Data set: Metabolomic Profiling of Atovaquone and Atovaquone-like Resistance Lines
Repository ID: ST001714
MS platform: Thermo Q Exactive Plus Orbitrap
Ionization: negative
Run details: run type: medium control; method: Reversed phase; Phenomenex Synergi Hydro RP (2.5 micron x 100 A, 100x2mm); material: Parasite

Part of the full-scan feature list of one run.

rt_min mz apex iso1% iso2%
1.76 320.997 3.4e5 8 -
1.76 186.038 3.2e5 6 -
1.76 299.006 2.7e5 9 -
1.76 403.000 2.4e5 12 7
1.76 291.007 1.5e5 - -
1.76 251.051 1.3e5 - -
1.76 373.010 9.1e4 - -
1.76 236.065 8.9e4 - -
1.77 162.077 4.4e5 - -
1.77 127.001 3.8e5 - -
1.77 222.098 1.7e5 9 -
1.77 238.994 1.6e5 - -
1.77 115.921 1.6e5 - -
1.77 212.054 1.6e5 - -
1.77 715.038 1.4e5 20 -
1.77 419.113 1.1e5 - -
1.77 227.101 9.0e4 - -
1.78 217.003 5.5e5 8 -
1.78 148.061 3.0e5 - -
1.78 388.029 2.8e5 - -
1.78 309.068 2.5e5 - -
1.78 178.972 1.4e5 - -
1.78 470.032 1.4e5 26 -
1.78 485.003 1.2e5 - -
1.78 141.000 1.2e5 - -
1.78 209.004 1.2e5 - -
1.78 198.931 9.6e4 - -
1.79 158.939 2.4e5 - -
1.79 496.040 1.3e5 - -
1.80 155.002 2.5e5 - -
1.80 381.009 1.5e5 12 -
1.80 463.012 1.1e5 24 -
1.80 141.000 9.6e4 - -
1.81 332.034 4.5e5 10 -
1.81 168.028 4.1e5 7 -
1.81 414.037 2.5e5 12 -
1.81 141.034 1.3e5 - -
1.81 578.043 1.1e5 23 -
1.81 116.972 1.0e5 - -
1.81 315.081 8.2e4 - -
1.82 236.015 9.8e4 - -
1.82 214.033 8.9e4 - -
1.83 141.032 1.0e5 - -
1.84 332.073 8.4e4 - -
1.85 250.069 6.2e5 10 -
1.85 558.059 1.9e5 - -
1.85 640.062 1.2e5 - -
1.86 476.056 4.1e5 13 -
1.86 421.064 9.1e4 - -
1.87 287.104 2.4e5 - -
1.87 647.089 1.1e5 - -
1.88 483.082 4.1e5 - -
1.88 339.061 4.1e5 11 -
1.88 339.099 2.2e5 17 -
1.88 510.093 1.7e5 15 -
1.88 289.084 1.6e5 - -
1.88 654.116 1.5e5 - -
1.88 170.073 8.5e4 - -
1.89 572.112 3.7e5 20 -
1.89 151.042 2.8e5 - -
1.89 100.040 2.5e5 - -
1.89 302.079 2.4e5 - -
1.89 275.068 2.1e5 - -
1.89 344.137 1.8e5 - -
1.89 146.065 1.1e5 - -
1.90 316.095 4.7e5 - -
1.90 216.031 2.1e5 - -
1.90 487.127 1.2e5 17 -
1.90 488.111 9.0e4 - -
1.91 149.041 3.6e5 - -
1.91 240.091 1.6e5 12 -
1.91 322.155 1.6e5 - -
1.91 648.108 1.4e5 39 -
1.91 269.117 1.2e5 - -
1.91 403.075 1.1e5 - -
1.91 169.063 1.0e5 - -
1.91 311.128 8.1e4 - -
1.92 156.078 6.3e5 7 -
1.92 244.031 6.1e5 8 7
1.92 96.969 4.1e5 - -
1.92 328.107 3.6e5 10 -
1.92 246.020 2.8e5 9 -
1.92 95.025 2.2e5 - -
1.92 268.002 1.8e5 - -
1.92 104.035 1.6e5 - -
1.92 305.129 1.5e5 12 -
1.92 743.145 1.4e5 32 -
1.92 327.111 1.4e5 - -
1.92 320.076 1.3e5 - -
1.92 122.061 1.3e5 - -
1.92 506.083 1.1e5 18 -
1.92 147.788 8.3e4 - -
1.93 335.051 2.7e5 10 11
1.93 206.002 2.7e5 - -
1.93 287.961 2.5e5 - -
1.93 207.999 9.5e4 - -
1.94 166.051 3.6e5 - -
1.94 148.025 3.0e5 - -
1.94 138.056 1.8e5 11 -
1.94 170.071 1.4e5 - -
1.94 288.181 1.2e5 - -
1.95 150.048 4.3e5 - -
1.95 303.063 2.8e5 12 -
1.95 148.055 2.6e5 17 46
1.95 148.062 2.4e5 - -
1.95 322.076 1.2e5 - -
1.95 148.028 1.1e5 - -
1.96 146.065 8.5e4 - -
1.97 306.033 1.3e5 - -
2.00 388.036 8.1e4 - -
2.01 216.031 2.2e5 - -
2.01 565.086 2.2e5 15 -
2.01 647.089 1.1e5 17 -
2.01 410.027 9.7e4 - -
2.01 325.045 9.2e4 - -
2.01 314.046 8.6e4 - -
2.01 227.005 8.2e4 - -
2.02 141.034 9.3e4 - -
2.03 558.059 1.9e5 12 -
2.03 214.033 1.3e5 - -
2.04 476.056 3.6e5 13 -
2.05 640.062 9.9e4 17 -
2.06 141.000 1.2e5 - -
2.07 141.028 9.2e4 - -
2.08 145.098 8.9e4 - -
2.09 469.029 4.4e5 13 -
2.09 224.023 3.6e5 - -
2.09 228.049 3.5e5 - -
2.09 320.997 2.3e5 - -
2.09 213.049 1.8e5 - -
2.09 186.038 1.3e5 - -
2.09 236.015 1.2e5 - -
2.09 403.000 1.2e5 - -
2.11 551.032 2.2e5 17 -
2.11 381.009 1.8e5 12 -
2.11 332.034 1.7e5 11 -
2.11 291.989 1.5e5 - -
2.11 463.012 9.9e4 - -
2.11 414.037 8.9e4 - -
2.11 234.098 8.4e4 - -
2.11 200.054 8.4e4 - -
2.12 169.048 5.3e5 7 -
2.12 299.006 3.6e5 - -
2.12 227.065 3.3e5 - -
2.12 250.031 3.1e5 9 -
2.12 198.075 2.7e5 - -
2.12 255.107 2.4e5 - -
2.12 178.973 2.2e5 - -
2.12 207.967 1.8e5 - -
2.12 238.994 1.2e5 - -
2.12 309.068 1.2e5 - -
2.12 291.007 1.2e5 - -
2.12 201.025 1.1e5 - -
2.12 251.051 1.1e5 - -
2.12 633.035 1.1e5 18 -
2.12 155.071 1.1e5 - -
2.12 196.059 1.1e5 - -
2.12 260.975 9.3e4 - -
2.13 198.931 1.7e5 - -
2.13 116.972 1.3e5 - -
2.13 177.028 1.2e5 - -
2.13 263.993 1.0e5 - -
2.13 209.004 1.0e5 - -
2.13 141.034 9.9e4 - -
2.13 337.111 9.5e4 - -
2.14 127.001 3.9e5 3 -
2.16 141.001 9.6e4 - -
2.18 143.046 2.2e5 5 -
2.18 232.975 1.7e5 - -
2.18 225.049 1.4e5 - -
2.19 249.978 4.6e5 - -
2.19 234.976 1.5e5 9 -
2.19 159.939 1.1e5 - -
2.20 155.002 3.8e5 - -
2.20 129.092 1.3e5 - -
2.22 321.068 3.1e5 11 -
2.22 403.071 1.2e5 - -
2.22 113.072 8.2e4 - -
2.23 148.061 2.9e5 - -
2.23 179.044 2.2e5 7 -
2.23 261.047 1.8e5 - -
2.23 241.044 8.7e4 - -
2.24 132.012 1.0e5 - -
2.24 214.015 8.4e4 - -
2.26 345.015 2.6e5 - -
2.26 142.996 1.2e5 - -
2.27 99.006 5.3e5 2 -
2.27 263.012 4.8e5 6 -
2.27 113.022 1.7e5 - -
2.27 94.980 1.2e5 - -
2.27 410.987 9.2e4 - -
2.27 157.012 8.4e4 - -
2.28 246.981 2.7e5 - -
2.28 328.984 1.5e5 - -
2.28 204.970 1.3e5 - -
2.28 174.992 1.3e5 - -
2.28 176.983 1.1e5 - -
2.28 220.913 1.0e5 - -
2.29 158.939 6.3e5 - -
2.29 130.944 3.6e5 - -
2.29 168.028 3.1e5 6 -
2.29 191.073 1.6e5 - -
2.30 158.118 9.1e4 - -
2.31 376.096 2.0e5 - -
2.31 334.086 1.8e5 - -
2.31 318.054 1.3e5 - -
2.31 131.084 1.2e5 - -
2.32 252.083 6.0e5 8 -
2.32 288.076 1.5e5 - -
2.33 184.095 4.6e5 13 -
2.33 100.934 2.2e5 - -
2.33 405.159 1.5e5 20 -
2.33 389.128 1.3e5 - -
2.33 173.072 1.2e5 - -
2.33 447.170 1.2e5 23 -
2.34 323.156 5.2e5 19 5
2.34 367.146 1.9e5 17 -
2.35 96.970 5.1e5 - -
2.35 476.232 2.6e5 19 -
2.35 114.056 2.1e5 - -
2.35 103.040 1.9e5 - -
2.35 359.150 1.7e5 - -
2.35 298.138 1.6e5 - -
2.35 293.172 1.6e5 - -
2.35 403.122 1.6e5 - -
2.35 303.041 1.1e5 - -
2.35 228.085 1.1e5 - -
2.36 265.130 4.4e5 17 -
2.36 188.046 4.0e5 - -
2.36 235.120 3.8e5 11 -
2.36 250.046 3.7e5 - -
2.36 326.181 1.8e5 - -
2.36 434.135 1.4e5 - -
2.36 671.320 1.4e5 - -
2.36 301.120 1.3e5 - -
2.36 247.120 1.1e5 - -
2.36 257.112 8.4e4 - -
2.37 130.070 5.5e5 - -
2.37 154.062 2.7e5 - -
2.38 518.243 3.5e5 31 -
2.38 742.393 2.3e5 35 -
2.38 423.081 1.3e5 - -
2.39 96.969 5.3e5 - -
2.39 310.150 3.1e5 - -
2.39 476.255 1.6e5 - -
2.39 374.114 1.5e5 - -
2.39 262.179 1.2e5 - -
2.39 128.072 8.2e4 - -
2.40 129.876 6.1e5 - -
2.40 222.134 5.1e5 - -
2.40 299.137 4.4e5 - -
2.40 133.094 1.7e5 - -
2.40 150.056 1.6e5 - -
2.40 190.043 1.5e5 - -
2.40 213.010 1.4e5 - -
2.40 583.300 1.4e5 - -
2.40 279.156 1.3e5 - -
2.40 547.329 1.2e5 - -
2.40 446.195 1.1e5 - -
2.40 448.196 9.6e4 - -
2.40 192.105 8.7e4 - -
2.41 284.161 2.0e5 - -
2.41 131.046 1.8e5 - -
2.41 289.213 1.1e5 - -
2.41 145.087 1.1e5 - -
2.42 228.064 3.7e5 - -
2.42 138.056 1.2e5 - -
2.42 605.290 1.0e5 - -
2.43 130.298 3.0e5 - -
2.43 282.084 2.2e5 - -
2.43 452.214 1.4e5 - -
2.43 223.138 8.6e4 - -
2.44 130.068 5.4e5 - -
2.44 130.070 4.8e5 - -
2.44 130.057 3.4e5 - -
2.44 505.209 2.3e5 - -
2.44 285.170 1.3e5 - -
2.44 341.122 1.2e5 - -
2.44 736.376 1.1e5 - -
2.44 445.188 1.0e5 - -
2.45 130.113 4.9e5 - -
2.45 130.118 3.7e5 - -
2.45 263.185 1.3e5 - -
2.45 227.075 1.1e5 - -
2.46 96.969 5.8e5 - -
2.46 100.933 4.0e5 - -
2.46 430.223 3.9e5 19 -
2.46 251.161 3.1e5 11 -
2.46 131.100 1.2e5 - -
2.48 405.182 8.0e4 - -
2.48 270.005 5.1e5 - -
2.48 166.051 2.9e5 - -
2.48 270.082 1.4e5 - -
2.48 284.122 1.2e5 - -
2.48 144.066 1.0e5 - -
2.49 166.000 4.1e5 - -
2.49 319.076 2.3e5 - -
2.49 102.056 1.3e5 - -
2.51 115.921 5.8e5 - -
2.51 474.180 2.8e5 18 -
2.51 158.939 1.7e5 - -
2.51 294.093 1.5e5 - -
2.51 250.031 1.2e5 - -
2.51 288.076 1.1e5 - -
2.51 217.003 1.1e5 - -
2.51 223.020 1.0e5 - -
2.51 181.010 8.6e4 - -
2.51 157.087 8.3e4 - -
2.51 195.088 8.2e4 - -
2.52 228.049 4.2e5 - -
2.52 285.963 3.9e5 14 -
2.52 146.028 2.2e5 - -
2.52 307.945 9.0e4 - -
2.52 452.199 8.1e4 - -
2.53 160.935 3.3e5 - -
2.53 204.004 1.5e5 - -
2.53 512.121 9.6e4 - -
2.53 697.115 8.3e4 - -
2.54 245.971 6.1e5 11 -
2.54 484.116 3.9e5 10 -
2.54 506.097 3.7e5 17 -
2.54 244.022 2.7e5 - -
2.54 201.981 1.9e5 - -
2.54 183.970 1.9e5 - -
2.54 331.055 1.5e5 - -
2.54 331.046 1.3e5 - -
2.55 147.043 5.1e5 - -
2.55 528.079 2.2e5 - -
2.55 266.004 2.0e5 - -
2.55 353.028 1.0e5 - -
2.55 353.037 9.2e4 - -
2.56 130.116 2.0e5 - -
2.56 360.048 8.2e4 - -
2.57 130.061 4.8e5 - -
2.58 146.058 2.5e5 - -
2.58 146.023 1.1e5 - -
2.58 524.160 1.0e5 - -
2.58 186.022 8.8e4 - -
2.59 130.113 4.9e5 - -
2.59 130.105 4.7e5 - -
2.59 146.064 4.6e5 - -
2.59 129.876 4.2e5 16 -
2.59 148.052 1.8e5 - -
2.59 146.014 1.6e5 - -
2.59 133.095 1.2e5 - -
2.59 146.067 1.2e5 - -
2.59 146.061 1.2e5 - -
2.59 145.795 9.9e4 - -
2.59 146.082 9.4e4 - -
2.60 115.921 6.1e5 - -
2.60 96.969 5.7e5 - -
2.60 100.933 4.8e5 - -
2.60 118.927 4.4e5 - -
2.60 486.219 3.7e5 24 -
2.60 130.108 2.7e5 - -
2.60 146.029 2.2e5 - -
2.60 272.125 1.9e5 - -
2.60 262.179 1.4e5 - -
2.60 146.024 1.2e5 - -
2.60 480.202 1.0e5 - -
2.60 518.136 1.0e5 - -
2.60 99.926 9.8e4 - -
2.60 176.056 8.2e4 - -
2.61 130.226 3.0e5 - -
2.61 536.198 2.2e5 23 -
2.61 230.012 2.1e5 - -
2.61 574.139 1.9e5 - -
2.61 113.036 1.1e5 - -
2.61 163.033 9.6e4 - -
2.62 130.106 6.1e5 - -
2.62 130.117 3.4e5 - -
2.62 119.050 3.3e5 - -
2.62 350.105 2.9e5 - -
2.62 130.129 2.4e5 - -
2.62 180.023 1.4e5 - -
2.62 146.068 1.1e5 - -
2.62 116.921 9.0e4 - -
2.63 236.002 3.8e5 - -
2.63 130.113 3.7e5 - -
2.63 399.096 3.4e5 - -
2.63 113.061 1.5e5 - -
2.63 300.025 1.5e5 - -
2.63 99.926 8.6e4 - -
2.64 180.091 4.3e5 13 -
2.64 130.057 2.6e5 - -
2.64 130.118 1.9e5 - -
2.64 180.098 1.1e5 - -
2.64 312.158 1.1e5 - -
2.64 190.108 1.0e5 - -
2.65 327.120 1.7e5 - -
2.65 132.045 1.7e5 - -
2.65 180.023 1.4e5 - -
2.65 163.035 1.0e5 - -
2.66 181.064 6.1e5 11 -
2.66 134.034 4.7e5 - -
2.66 119.050 3.6e5 - -
2.66 130.117 2.1e5 - -
2.66 492.235 1.6e5 - -
2.66 130.046 1.2e5 - -
2.66 132.014 1.1e5 - -
